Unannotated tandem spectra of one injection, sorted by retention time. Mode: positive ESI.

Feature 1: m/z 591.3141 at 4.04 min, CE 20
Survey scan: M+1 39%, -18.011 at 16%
Trace (≤ 5 %) | 394.245
Minor (5–25 %) | 182.075, 313.274, 393.242
Dominant (> 60 %) | 181.071

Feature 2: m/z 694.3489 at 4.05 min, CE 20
Minor (5–25 %) | 85.064, 87.044, 87.081, 101.060, 101.098, 117.091, 145.122, 147.100, 159.135, 177.111, 182.073, 191.126, 205.142, 238.091, 417.319, 596.381, 685.912
Major (25–60 %) | 103.077, 133.085, 416.315
Dominant (> 60 %) | 89.060, 181.071

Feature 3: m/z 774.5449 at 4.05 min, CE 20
Minor (5–25 %) | 87.045, 87.081, 101.060, 101.096, 115.112, 117.092, 129.090, 131.107, 145.122, 159.136, 161.117, 181.072, 191.127, 205.141, 235.152, 333.143, 774.541
Major (25–60 %) | 103.076, 147.101, 177.112
Dominant (> 60 %) | 89.060, 133.085

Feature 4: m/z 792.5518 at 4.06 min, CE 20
Minor (5–25 %) | 85.065, 87.044, 87.081, 101.061, 101.096, 115.111, 117.091, 129.092, 131.108, 145.121, 161.117, 205.142, 334.149, 583.261, 792.542
Major (25–60 %) | 103.076, 147.101, 177.112, 191.126
Dominant (> 60 %) | 89.060, 133.085, 333.144

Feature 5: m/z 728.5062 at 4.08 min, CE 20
Minor (5–25 %) | 73.029, 73.065, 87.081, 99.081, 101.060, 101.096, 115.112, 117.091, 129.091, 145.121, 161.116, 191.126, 203.164, 205.143
Major (25–60 %) | 87.045, 147.100, 177.112
Dominant (> 60 %) | 89.060, 103.076, 133.085

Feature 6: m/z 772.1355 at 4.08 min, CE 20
Minor (5–25 %) | 73.028, 73.065, 87.044, 87.081, 101.060, 101.097, 115.111, 117.091, 129.091, 131.106, 145.122, 159.137, 181.071, 205.141, 334.147
Major (25–60 %) | 103.076, 147.101, 177.111, 191.128
Dominant (> 60 %) | 89.060, 133.086, 333.144

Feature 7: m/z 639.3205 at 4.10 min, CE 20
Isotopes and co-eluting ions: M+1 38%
Trace (≤ 5 %) | 101.060, 103.075, 177.112, 191.128, 287.239, 441.240
Minor (5–25 %) | 89.060, 133.085, 182.073, 361.274, 459.249
Dominant (> 60 %) | 181.071

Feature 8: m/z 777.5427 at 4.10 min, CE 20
Minor (5–25 %) | 87.081, 101.061, 101.096, 117.091, 129.091, 131.107, 145.121, 159.137, 161.117, 205.144, 601.335
Major (25–60 %) | 87.045, 103.076, 147.101, 177.111, 191.127, 333.145, 341.306, 583.332, 777.549
Dominant (> 60 %) | 89.060, 133.086

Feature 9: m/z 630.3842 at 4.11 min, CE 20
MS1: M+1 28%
Minor (5–25 %) | 133.086, 238.088, 415.306, 433.315, 451.322, 628.381
Major (25–60 %) | 89.060, 432.312, 450.323
Dominant (> 60 %) | 181.071, 414.301

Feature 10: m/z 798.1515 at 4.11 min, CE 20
Minor (5–25 %) | 73.065, 87.044, 87.081, 101.060, 115.113, 117.091, 129.090, 145.120, 161.115, 205.143, 780.556
Major (25–60 %) | 101.097, 131.106, 159.137, 177.111, 191.127, 583.254
Dominant (> 60 %) | 89.060, 103.077, 133.086, 147.101

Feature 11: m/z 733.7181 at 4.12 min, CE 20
Minor (5–25 %) | 73.065, 85.064, 87.045, 87.080, 101.060, 101.096, 117.055, 117.091, 129.090, 131.107, 145.122, 159.136, 161.117, 191.125, 205.141, 249.169, 301.118
Major (25–60 %) | 103.075, 147.101, 177.112
Dominant (> 60 %) | 89.060, 133.085

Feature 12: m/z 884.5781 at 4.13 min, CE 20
Minor (5–25 %) | 87.081, 115.111, 117.091, 147.101, 337.277, 419.254, 439.148, 605.544, 625.517
Major (25–60 %) | 89.060, 103.076, 133.085, 415.308, 417.238, 433.317, 451.324, 884.567
Dominant (> 60 %) | 414.302, 432.313, 437.149, 450.324

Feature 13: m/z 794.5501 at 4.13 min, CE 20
Minor (5–25 %) | 87.045, 101.060, 101.096, 117.091, 129.091, 131.106, 145.121, 159.137, 161.115, 177.111, 792.159, 792.358, 792.550, 794.553
Major (25–60 %) | 87.080, 103.076, 147.100, 191.128, 333.144, 583.257
Dominant (> 60 %) | 89.060, 133.085

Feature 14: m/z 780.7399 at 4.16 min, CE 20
Minor (5–25 %) | 73.029, 73.065, 87.045, 87.081, 101.060, 101.096, 115.111, 117.090, 145.121, 161.117, 177.110, 205.142
Major (25–60 %) | 103.076, 147.101, 184.072, 191.127, 333.144, 341.306, 583.326, 601.337
Dominant (> 60 %) | 89.060, 133.085

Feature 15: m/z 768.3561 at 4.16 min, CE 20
Minor (5–25 %) | 73.028, 73.065, 87.044, 87.081, 101.060, 101.097, 115.113, 117.091, 129.090, 131.105, 145.123, 159.137, 161.118, 191.127, 334.150, 765.537
Major (25–60 %) | 103.076, 133.085, 147.101, 177.111
Dominant (> 60 %) | 89.060, 333.146

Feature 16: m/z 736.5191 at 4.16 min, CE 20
Minor (5–25 %) | 73.029, 85.065, 87.044, 87.081, 101.060, 101.097, 115.112, 129.091, 131.105, 159.137, 177.111, 181.071, 205.143, 235.152, 301.119, 734.503, 736.521
Major (25–60 %) | 103.076, 147.101, 191.127
Dominant (> 60 %) | 89.060, 133.085

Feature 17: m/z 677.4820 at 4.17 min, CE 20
Minor (5–25 %) | 87.081, 101.060, 117.091, 159.137, 177.111, 232.153
Major (25–60 %) | 103.077, 147.101, 191.127, 663.459
Dominant (> 60 %) | 89.060, 133.086

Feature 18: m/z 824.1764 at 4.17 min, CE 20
Minor (5–25 %) | 101.061, 115.112, 117.092, 129.090, 145.123, 159.136, 161.117, 806.566, 821.176, 821.378, 821.569, 821.821, 822.563
Major (25–60 %) | 87.080, 101.096, 131.106, 147.101, 177.110, 191.127
Dominant (> 60 %) | 89.060, 103.076, 133.085

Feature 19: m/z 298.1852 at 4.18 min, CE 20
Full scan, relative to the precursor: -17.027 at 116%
Minor (5–25 %) | 103.076
Major (25–60 %) | 117.055
Dominant (> 60 %) | 103.040

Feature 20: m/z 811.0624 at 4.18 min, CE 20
Minor (5–25 %) | 73.065, 85.064, 87.044, 101.061, 101.096, 117.092, 129.091, 145.121, 159.137, 161.117, 177.111, 584.258, 808.585, 809.370
Major (25–60 %) | 87.081, 103.076, 147.100, 184.072, 191.126, 583.256
Dominant (> 60 %) | 89.060, 133.085

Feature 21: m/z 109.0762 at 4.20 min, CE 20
Dominant (> 60 %) | 109.076

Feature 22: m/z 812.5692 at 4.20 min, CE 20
Minor (5–25 %) | 73.028, 87.082, 101.097, 115.111, 117.091, 131.107, 145.121, 159.137, 161.116, 184.071, 191.129, 205.145, 584.259, 809.764, 812.569
Major (25–60 %) | 147.101, 177.111, 583.258, 810.605
Dominant (> 60 %) | 89.060, 103.076, 133.085

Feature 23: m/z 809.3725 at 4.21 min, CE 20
Minor (5–25 %) | 73.029, 87.045, 87.081, 101.060, 115.112, 117.091, 129.091, 145.122, 159.137, 583.255, 806.965, 807.572, 809.370
Major (25–60 %) | 101.097, 103.075, 133.085, 147.100, 177.111, 184.074, 191.127, 806.568
Dominant (> 60 %) | 89.060

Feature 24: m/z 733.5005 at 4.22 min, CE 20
Minor (5–25 %) | 73.029, 85.065, 87.045, 87.081, 101.096, 115.112, 117.092, 129.090, 131.106, 145.122, 159.137, 161.116, 191.127, 205.141, 235.155, 249.169
Major (25–60 %) | 103.076, 147.101, 177.111, 301.120
Dominant (> 60 %) | 89.060, 133.085

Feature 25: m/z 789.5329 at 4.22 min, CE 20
Minor (5–25 %) | 73.064, 87.081, 101.060, 115.111, 117.091, 129.090, 131.105, 159.137, 161.115, 177.111, 191.128, 205.142, 786.554
Major (25–60 %) | 103.076, 145.121, 147.101, 184.073, 333.145, 786.600, 787.604
Dominant (> 60 %) | 89.060, 133.085

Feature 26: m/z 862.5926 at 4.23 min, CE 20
Minor (5–25 %) | 87.081, 101.059, 101.097, 117.091, 145.124, 177.110, 191.127, 415.308, 451.324
Major (25–60 %) | 103.076, 115.111, 131.106, 147.100, 393.243, 433.316, 450.323, 862.595
Dominant (> 60 %) | 89.060, 133.086, 414.302, 432.312, 860.565

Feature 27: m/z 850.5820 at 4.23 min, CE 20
Minor (5–25 %) | 73.065, 101.060, 101.097, 117.091, 161.117, 249.170, 577.517, 847.587, 848.518, 849.016
Major (25–60 %) | 87.081, 103.076, 131.106, 145.121, 147.102, 177.112, 191.126, 575.506, 850.573
Dominant (> 60 %) | 89.060, 133.085

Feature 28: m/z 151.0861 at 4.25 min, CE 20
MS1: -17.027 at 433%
Dominant (> 60 %) | 109.075

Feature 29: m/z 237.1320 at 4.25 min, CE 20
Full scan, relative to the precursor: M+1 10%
Minor (5–25 %) | 86.006, 103.039, 145.088
Major (25–60 %) | 88.040, 107.086
Dominant (> 60 %) | 134.096

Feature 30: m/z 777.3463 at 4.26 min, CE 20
Minor (5–25 %) | 87.045, 101.060, 101.096, 115.111, 117.091, 131.106, 145.120, 159.137, 161.117, 177.110, 184.073, 191.128, 205.143, 235.154, 333.145, 774.544, 775.545
Major (25–60 %) | 87.081, 103.076, 147.101
Dominant (> 60 %) | 89.060, 133.085

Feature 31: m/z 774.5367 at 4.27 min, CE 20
Minor (5–25 %) | 73.029, 85.065, 87.044, 87.080, 101.060, 101.095, 115.112, 117.092, 129.091, 145.122, 159.138, 161.115, 184.074, 205.143, 293.201, 756.556
Major (25–60 %) | 147.102, 177.112, 191.128
Dominant (> 60 %) | 89.060, 103.076, 133.085

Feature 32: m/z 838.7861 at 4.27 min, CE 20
Minor (5–25 %) | 73.065, 87.044, 87.081, 101.060, 115.111, 117.090, 129.090, 131.106, 159.137, 161.115, 177.110, 205.143, 249.168, 450.322, 836.602
Major (25–60 %) | 101.097, 147.101, 191.126, 836.569
Dominant (> 60 %) | 89.060, 103.076, 133.086

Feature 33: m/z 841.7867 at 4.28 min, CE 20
Minor (5–25 %) | 87.045, 101.060, 101.097, 115.111, 117.091, 129.089, 131.106, 145.122, 161.116, 205.144, 393.241, 450.322, 839.586, 841.784
Major (25–60 %) | 87.080, 103.076, 147.100, 159.137, 177.112, 191.127
Dominant (> 60 %) | 89.060, 133.086

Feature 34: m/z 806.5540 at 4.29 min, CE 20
Minor (5–25 %) | 73.065, 87.044, 87.081, 101.061, 115.112, 117.091, 129.091, 131.106, 145.121, 159.137, 191.126, 205.145, 803.560, 804.167, 804.362, 804.994
Major (25–60 %) | 103.076, 133.085, 147.100, 177.111, 184.072
Dominant (> 60 %) | 89.060

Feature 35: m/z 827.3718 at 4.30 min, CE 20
Minor (5–25 %) | 87.081, 101.059, 101.097, 117.092, 129.091, 131.106, 145.121, 159.139, 161.116, 184.074, 205.143, 235.151, 824.386, 824.578, 825.582, 827.378
Major (25–60 %) | 147.101, 177.110, 191.127
Dominant (> 60 %) | 89.060, 103.076, 133.085

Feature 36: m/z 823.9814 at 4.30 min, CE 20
Minor (5–25 %) | 87.045, 115.112, 117.093, 129.091, 131.106, 145.122, 161.117, 184.072, 393.239, 804.557, 806.565, 821.181, 821.379, 821.572
Major (25–60 %) | 87.081, 101.060, 103.076, 147.101, 177.111, 191.127
Dominant (> 60 %) | 89.060, 133.086

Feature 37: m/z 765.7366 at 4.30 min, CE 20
Minor (5–25 %) | 73.028, 87.044, 87.080, 101.060, 101.096, 115.111, 117.091, 129.092, 131.106, 145.122, 159.137, 161.116, 205.141, 763.519, 765.729
Major (25–60 %) | 103.076, 147.100, 177.110, 191.127, 333.146
Dominant (> 60 %) | 89.060, 133.086

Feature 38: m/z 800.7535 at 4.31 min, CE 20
Minor (5–25 %) | 73.065, 87.044, 87.080, 101.061, 101.097, 115.113, 117.091, 131.106, 145.122, 159.137, 161.116, 184.072, 205.144, 780.552, 782.570
Major (25–60 %) | 103.076, 147.101, 177.111, 191.126, 798.565
Dominant (> 60 %) | 89.060, 133.085

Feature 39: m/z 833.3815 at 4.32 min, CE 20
Minor (5–25 %) | 73.066, 87.045, 87.081, 101.060, 115.111, 117.091, 129.090, 131.107, 145.121, 159.137, 161.117, 177.111, 830.386, 830.565, 833.384
Major (25–60 %) | 101.097, 103.076, 147.101, 191.127
Dominant (> 60 %) | 89.060, 133.087

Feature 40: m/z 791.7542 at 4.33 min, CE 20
Minor (5–25 %) | 87.044, 87.080, 101.060, 101.097, 115.111, 117.091, 129.090, 131.106, 145.121, 161.116, 177.112, 184.073, 191.128, 205.142, 333.146, 788.951, 789.551, 791.765
Major (25–60 %) | 103.076, 147.102
Dominant (> 60 %) | 89.060, 133.085

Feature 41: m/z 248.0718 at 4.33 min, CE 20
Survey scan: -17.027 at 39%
Trace (≤ 5 %) | 246.207
Minor (5–25 %) | 135.063
Dominant (> 60 %) | 134.060

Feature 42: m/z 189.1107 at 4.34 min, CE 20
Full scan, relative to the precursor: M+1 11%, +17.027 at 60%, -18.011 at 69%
Dominant (> 60 %) | 95.085

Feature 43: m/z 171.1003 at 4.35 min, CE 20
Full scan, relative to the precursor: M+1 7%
Dominant (> 60 %) | 83.087, 105.038

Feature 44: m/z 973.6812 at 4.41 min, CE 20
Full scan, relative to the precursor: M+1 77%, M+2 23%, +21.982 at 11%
Trace (≤ 5 %) | 496.343, 520.343, 973.684
Minor (5–25 %) | 522.357, 523.365, 526.379
Major (25–60 %) | 525.375
Dominant (> 60 %) | 524.373

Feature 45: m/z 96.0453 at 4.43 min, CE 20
Dominant (> 60 %) | 79.042, 96.045

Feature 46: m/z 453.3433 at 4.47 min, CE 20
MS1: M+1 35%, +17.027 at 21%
Minor (5–25 %) | 98.985, 109.101, 173.021, 263.237, 265.252, 322.249, 338.276, 340.295, 341.307, 418.247, 436.337
Major (25–60 %) | 155.010, 337.275, 339.290, 417.241, 419.258, 435.337
Dominant (> 60 %) | 453.347

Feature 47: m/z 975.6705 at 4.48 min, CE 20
Minor (5–25 %) | 480.342, 497.342, 520.344, 522.355, 523.361, 525.376
Major (25–60 %) | 496.343, 524.374
Dominant (> 60 %) | 975.680

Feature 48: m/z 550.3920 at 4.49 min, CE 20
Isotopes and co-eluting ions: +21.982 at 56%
Minor (5–25 %) | 105.111, 185.074, 532.379, 547.363
Major (25–60 %) | 496.342
Dominant (> 60 %) | 104.108, 184.073, 548.370, 550.388

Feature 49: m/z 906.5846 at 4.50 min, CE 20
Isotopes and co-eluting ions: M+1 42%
Minor (5–25 %) | 89.060, 497.342, 498.347
Dominant (> 60 %) | 496.340

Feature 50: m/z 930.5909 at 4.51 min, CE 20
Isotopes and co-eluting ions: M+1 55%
Trace (≤ 5 %) | 498.347, 520.339, 523.365
Minor (5–25 %) | 497.343, 522.355, 524.372
Dominant (> 60 %) | 496.341

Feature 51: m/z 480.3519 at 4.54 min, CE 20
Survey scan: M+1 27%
Trace (≤ 5 %) | 105.111, 125.000, 181.025, 240.098, 478.329
Minor (5–25 %) | 86.097, 184.072
Major (25–60 %) | 104.108
Dominant (> 60 %) | 480.347

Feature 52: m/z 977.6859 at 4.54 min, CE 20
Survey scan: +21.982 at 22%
Minor (5–25 %) | 480.345, 497.345, 520.343, 522.355, 525.379
Major (25–60 %) | 496.340, 524.371, 977.679
Dominant (> 60 %) | 975.677

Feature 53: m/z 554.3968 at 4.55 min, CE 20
Minor (5–25 %) | 104.107, 184.073, 497.346, 498.349, 552.405
Dominant (> 60 %) | 496.341

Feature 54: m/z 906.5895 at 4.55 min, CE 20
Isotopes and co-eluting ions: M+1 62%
Minor (5–25 %) | 497.343, 498.349
Dominant (> 60 %) | 496.340

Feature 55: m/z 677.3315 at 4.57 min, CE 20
Major (25–60 %) | 103.077, 133.085, 147.101, 177.109, 663.452
Dominant (> 60 %) | 89.060, 184.072, 675.543

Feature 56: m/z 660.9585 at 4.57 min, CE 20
Major (25–60 %) | 103.076, 147.102
Dominant (> 60 %) | 89.060, 133.086

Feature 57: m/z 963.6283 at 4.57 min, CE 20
Minor (5–25 %) | 496.340, 522.358, 526.383, 963.642
Major (25–60 %) | 525.375
Dominant (> 60 %) | 524.373

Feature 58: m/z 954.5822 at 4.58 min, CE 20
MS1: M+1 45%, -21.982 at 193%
Minor (5–25 %) | 498.346, 520.345, 521.341, 523.359
Major (25–60 %) | 497.345, 522.358, 524.373
Dominant (> 60 %) | 496.342

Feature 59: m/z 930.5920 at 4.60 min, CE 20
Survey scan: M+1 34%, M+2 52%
Trace (≤ 5 %) | 498.345, 520.340
Minor (5–25 %) | 522.354, 524.371
Major (25–60 %) | 497.345
Dominant (> 60 %) | 496.341

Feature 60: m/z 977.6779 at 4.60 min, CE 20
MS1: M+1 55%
Minor (5–25 %) | 480.348, 497.347, 544.339
Major (25–60 %) | 522.357, 524.371
Dominant (> 60 %) | 496.341, 975.680, 977.672

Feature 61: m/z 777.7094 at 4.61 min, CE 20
Minor (5–25 %) | 87.043, 87.081, 101.060
Major (25–60 %) | 103.076, 133.085, 147.100, 177.110
Dominant (> 60 %) | 89.061

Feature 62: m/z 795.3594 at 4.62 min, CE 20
Minor (5–25 %) | 205.143
Major (25–60 %) | 87.045, 87.081, 103.075, 147.101, 191.128, 496.342
Dominant (> 60 %) | 89.060, 133.086

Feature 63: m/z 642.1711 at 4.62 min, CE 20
Dominant (> 60 %) | 89.061, 133.086

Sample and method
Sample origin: Homo sapiens
Acquired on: Bruker Impact II QqTOF
Clinical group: compensated NAFLD-related cirrhosis
Method: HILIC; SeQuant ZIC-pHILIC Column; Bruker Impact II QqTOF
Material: serum
Run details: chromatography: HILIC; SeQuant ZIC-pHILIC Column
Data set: Cirrhosis-related metabolomics study
